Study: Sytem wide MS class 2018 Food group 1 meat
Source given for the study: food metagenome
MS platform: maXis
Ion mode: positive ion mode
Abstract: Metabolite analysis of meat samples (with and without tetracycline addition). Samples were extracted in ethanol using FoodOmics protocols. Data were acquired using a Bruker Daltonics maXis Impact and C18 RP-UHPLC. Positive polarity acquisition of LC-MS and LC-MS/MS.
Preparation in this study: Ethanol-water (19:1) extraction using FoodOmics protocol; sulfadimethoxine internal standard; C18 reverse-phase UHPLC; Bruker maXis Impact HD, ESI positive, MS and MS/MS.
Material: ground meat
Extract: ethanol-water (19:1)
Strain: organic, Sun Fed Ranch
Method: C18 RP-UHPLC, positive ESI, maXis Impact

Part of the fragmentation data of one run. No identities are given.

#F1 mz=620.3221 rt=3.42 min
141.103;18.0
156.076;14.5
169.096;16.2
266.150;7.1
290.927;4.8
329.958;4.8
331.954;11.3
393.971;17.6
395.192;6.3
413.975;13.1
415.973;11.5
455.988;16.0
457.982;6.6
475.992;17.4
477.988;36.4
478.988;5.5
481.240;10.8
487.753;9.3
488.255;5.3
494.259;5.5
536.277;13.2
536.779;6.1
540.006;100.0
541.007;7.2
558.016;33.7
559.019;4.8
584.805;6.7
585.306;6.7

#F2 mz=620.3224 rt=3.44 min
126.053;5.0
141.102;11.3
156.077;10.1
169.097;12.3
266.151;4.5
289.944;6.6
329.958;5.0
331.955;13.5
333.948;4.8
351.958;9.7
353.957;4.8
373.967;4.4
393.970;17.4
413.976;10.7
415.972;14.6
455.986;19.7
457.981;6.0
475.996;20.9
477.989;36.3
478.992;4.6
481.242;8.8
487.751;7.8
536.278;6.5
536.778;5.0
540.006;100.0
541.008;9.8
558.017;39.6
559.018;5.5

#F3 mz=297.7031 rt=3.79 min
83.061;4.7
86.096;27.0
93.046;3.0
95.060;2.6
110.071;100.0
111.074;5.9
121.063;3.5
138.066;6.7
164.117;22.8
165.121;5.0
166.061;31.0
167.064;3.1
178.133;13.9
190.135;5.2
192.109;2.8
209.141;31.0
223.156;15.2
234.123;16.8
237.133;8.4
251.149;27.7
252.150;4.0

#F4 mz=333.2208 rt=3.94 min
86.096;37.8
95.060;3.1
110.071;100.0
111.075;6.9
136.089;2.8
138.068;9.6
157.133;29.0
164.118;23.0
165.124;2.8
166.061;46.9
167.064;3.4
178.134;16.1
190.132;5.3
192.110;4.0
199.178;3.4
209.139;47.1
210.140;5.5
211.141;3.2
223.154;20.6
233.143;3.0
234.124;26.6
235.127;4.8
237.134;22.2
251.149;42.5
252.152;7.1
255.147;2.8
265.131;2.6
331.203;3.2

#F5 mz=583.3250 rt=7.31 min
85.101;4.3
98.985;12.0
109.099;5.1
155.010;100.0
156.016;4.2
184.074;30.4
185.075;3.7
243.025;3.2
267.265;7.5
317.066;5.1
341.305;35.7
342.306;7.1
421.271;6.3
429.326;4.1
566.319;4.2

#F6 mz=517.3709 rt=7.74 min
184.073;12.9
515.377;4.7
517.374;100.0

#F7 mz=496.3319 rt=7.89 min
184.072;8.6
324.326;3.7
355.320;15.6
363.333;4.5
496.330;100.0

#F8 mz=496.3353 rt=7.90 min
124.999;7.3
184.073;14.0
324.324;6.0
355.323;22.7
356.333;4.8
363.336;10.0
496.331;100.0

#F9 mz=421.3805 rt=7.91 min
184.074;3.9
307.313;3.9
335.341;16.3
336.348;2.9
421.381;100.0

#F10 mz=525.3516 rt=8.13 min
184.073;9.3
525.352;100.0

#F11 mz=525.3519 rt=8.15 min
184.071;4.8
525.352;100.0

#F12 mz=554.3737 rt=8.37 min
184.076;2.4
299.199;8.0
340.322;2.2
554.373;100.0

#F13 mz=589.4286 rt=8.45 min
184.076;3.5
587.550;16.5
589.428;100.0

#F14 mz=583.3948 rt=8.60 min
583.393;100.0

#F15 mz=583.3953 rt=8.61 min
583.314;1.1
583.395;100.0

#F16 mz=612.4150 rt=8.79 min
184.073;3.9
612.415;100.0

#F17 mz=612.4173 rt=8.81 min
184.074;1.5
612.416;100.0

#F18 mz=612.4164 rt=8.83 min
612.416;100.0
612.916;87.0

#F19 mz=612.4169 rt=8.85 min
184.076;0.8
612.416;100.0

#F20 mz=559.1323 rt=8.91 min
517.330;6.7
559.133;100.0

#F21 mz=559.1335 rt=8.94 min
184.070;4.5
559.135;100.0

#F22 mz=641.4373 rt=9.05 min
184.070;1.2
641.436;100.0

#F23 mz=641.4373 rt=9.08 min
641.438;100.0
641.589;0.9
641.862;0.9

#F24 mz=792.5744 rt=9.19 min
124.999;2.1
146.984;2.8
184.074;100.0
185.078;7.1
605.553;20.4
606.558;9.6
772.551;2.3
790.561;12.6
792.577;2.7

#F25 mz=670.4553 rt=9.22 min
184.076;3.7
200.951;2.6
670.459;100.0

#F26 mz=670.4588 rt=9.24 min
184.076;2.7
670.460;100.0

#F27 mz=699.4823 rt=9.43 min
184.077;2.7
699.480;100.0

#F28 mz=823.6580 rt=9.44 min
146.980;7.8
184.073;100.0
185.076;4.0
423.327;63.0
424.330;19.7
441.332;20.2
442.342;9.1
617.517;3.9
639.564;3.9
640.601;7.3
641.612;4.3
707.513;6.9
708.509;8.3
762.576;5.0
764.603;15.8
765.602;6.0
766.579;11.2
767.582;5.1
820.616;4.9
821.622;4.9
823.667;9.1

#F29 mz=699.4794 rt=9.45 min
184.074;3.5
699.479;100.0

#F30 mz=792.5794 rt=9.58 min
111.117;2.6
146.982;17.0
184.074;100.0
185.079;5.4
265.253;3.4
341.309;6.4
352.288;5.4
591.538;3.3
605.555;60.5
606.557;22.8
607.557;4.1
611.469;3.9
613.519;9.6
614.517;2.8
733.448;2.9
733.519;3.4
734.529;2.7
735.464;3.3
735.526;3.7
737.507;7.5
738.512;2.9
789.549;4.2
790.555;3.9
792.584;6.6

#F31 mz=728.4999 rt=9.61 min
184.074;78.2
339.288;10.2
728.501;100.0

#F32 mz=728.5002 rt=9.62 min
184.075;28.3
339.290;6.7
585.491;3.0
587.469;4.0
728.501;100.0

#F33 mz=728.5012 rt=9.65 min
184.074;23.9
185.077;2.3
339.291;4.0
728.501;100.0

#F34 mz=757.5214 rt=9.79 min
125.001;2.7
184.074;100.0
185.079;6.0
402.239;4.3
757.520;10.9

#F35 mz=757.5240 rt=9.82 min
184.074;100.0
185.077;4.3
615.500;2.6
757.522;29.4

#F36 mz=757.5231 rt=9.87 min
184.074;100.0
185.080;4.2
757.520;55.0

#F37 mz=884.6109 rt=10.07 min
184.075;5.2
283.022;3.8
305.979;5.4
882.759;3.6
884.612;100.0

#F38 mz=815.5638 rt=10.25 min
124.999;2.7
184.075;100.0
184.889;2.5
185.077;6.7
200.954;2.2
207.998;6.8
812.530;3.1
812.602;3.9
813.548;2.1
813.630;4.4
815.563;64.6

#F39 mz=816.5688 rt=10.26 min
124.998;3.2
184.073;100.0
185.078;7.2
207.998;7.8
226.950;2.4
637.496;3.2
814.544;3.0
816.575;27.6

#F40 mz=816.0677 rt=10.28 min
120.966;2.5
184.073;100.0
185.077;5.3
207.998;7.9
605.549;2.6
812.625;3.3
813.623;2.7
814.550;4.4
816.066;36.7

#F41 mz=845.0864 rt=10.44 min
184.073;17.6
184.890;9.9
200.953;8.9
845.087;100.0

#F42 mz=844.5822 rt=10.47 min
146.985;6.3
184.072;11.8
185.077;8.1
200.955;6.5
336.928;5.5
783.192;6.7
844.583;100.0

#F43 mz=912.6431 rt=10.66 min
912.642;100.0

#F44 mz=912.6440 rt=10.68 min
184.074;2.5
200.955;2.6
226.955;2.0
352.799;2.2
912.645;100.0

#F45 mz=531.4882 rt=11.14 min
90.976;13.6
135.003;3.4
158.964;21.5
226.954;8.9
531.489;100.0

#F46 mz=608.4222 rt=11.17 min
200.953;12.7
608.424;100.0

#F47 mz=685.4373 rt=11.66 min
685.287;0.6
685.438;100.0

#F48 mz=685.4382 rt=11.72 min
685.438;100.0

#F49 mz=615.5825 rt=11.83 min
158.965;2.1
615.583;100.0

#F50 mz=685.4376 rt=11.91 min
216.923;5.1
226.952;5.9
563.467;4.5
615.499;48.9
616.506;19.8
683.454;4.7
685.438;100.0

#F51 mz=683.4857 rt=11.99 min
90.976;3.2
311.262;3.9
615.496;100.0
616.504;35.7
617.506;7.5
